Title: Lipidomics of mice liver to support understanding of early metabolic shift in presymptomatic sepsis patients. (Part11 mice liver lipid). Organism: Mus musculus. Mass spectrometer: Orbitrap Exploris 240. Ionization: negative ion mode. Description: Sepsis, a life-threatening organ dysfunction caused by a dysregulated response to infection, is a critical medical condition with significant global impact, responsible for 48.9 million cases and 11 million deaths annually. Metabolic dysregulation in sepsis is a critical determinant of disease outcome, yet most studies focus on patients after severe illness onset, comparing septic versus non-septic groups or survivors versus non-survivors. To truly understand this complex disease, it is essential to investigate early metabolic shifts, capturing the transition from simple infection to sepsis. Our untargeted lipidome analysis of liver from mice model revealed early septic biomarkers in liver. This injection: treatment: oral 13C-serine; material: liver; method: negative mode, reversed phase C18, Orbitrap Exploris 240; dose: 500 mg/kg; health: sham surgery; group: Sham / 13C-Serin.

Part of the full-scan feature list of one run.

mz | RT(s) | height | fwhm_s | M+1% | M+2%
1180.200 | 804 | 1.0e5 | 10 | 75 | 58
1289.171 | 804 | 9.3e4 | 20 | - | -
1236.162 | 804 | 6.1e4 | 12 | - | -
1291.167 | 805 | 1.3e5 | 21 | 79 | -
1022.218 | 805 | 7.8e4 | 3 | - | -
1174.195 | 805 | 7.3e4 | 7 | - | -
1019.221 | 806 | 1.8e5 | 4 | 84 | -
692.340 | 808 | 2.2e5 | 4 | - | -
644.851 | 808 | 1.4e5 | 18 | - | -
634.822 | 808 | 8.1e4 | 22 | - | -
818.627 | 808 | 1.3e5 | 7 | 56 | -
498.847 | 808 | 1.0e5 | 17 | - | -
395.908 | 808 | 1.0e5 | 17 | - | -
624.557 | 809 | 2.1e5 | 3 | 41 | -
300.902 | 809 | 1.6e5 | 33 | - | -
306.919 | 809 | 1.5e5 | 18 | - | -
1179.192 | 809 | 1.4e5 | 12 | - | -
1101.090 | 809 | 1.4e5 | 3 | - | -
1128.176 | 809 | 1.3e5 | 3 | - | -
1100.088 | 809 | 9.6e4 | 5 | - | -
1125.179 | 809 | 9.1e4 | 8 | - | -
641.547 | 809 | 8.2e4 | 3 | - | -
706.821 | 809 | 7.9e4 | 10 | - | -
234.912 | 809 | 7.8e4 | 20 | - | -
1127.176 | 809 | 7.6e4 | 4 | - | -
228.960 | 809 | 7.2e4 | 22 | - | -
240.929 | 809 | 6.1e4 | 9 | - | -
1037.197 | 809 | 1.8e5 | 3 | 78 | 73
895.154 | 809 | 1.7e5 | 3 | - | -
1102.086 | 809 | 1.7e5 | 5 | 66 | -
436.877 | 809 | 1.1e5 | 23 | - | -
572.851 | 809 | 9.8e4 | 14 | - | -
530.866 | 809 | 7.9e4 | 14 | - | -
374.906 | 809 | 7.7e4 | 9 | - | -
614.527 | 809 | 7.6e4 | 4 | - | -
356.923 | 810 | 7.8e4 | 22 | - | -
316.887 | 810 | 7.6e4 | 19 | - | -
560.885 | 810 | 7.3e4 | 14 | - | -
520.909 | 810 | 6.9e4 | 8 | - | -
562.823 | 810 | 6.3e4 | 7 | - | -
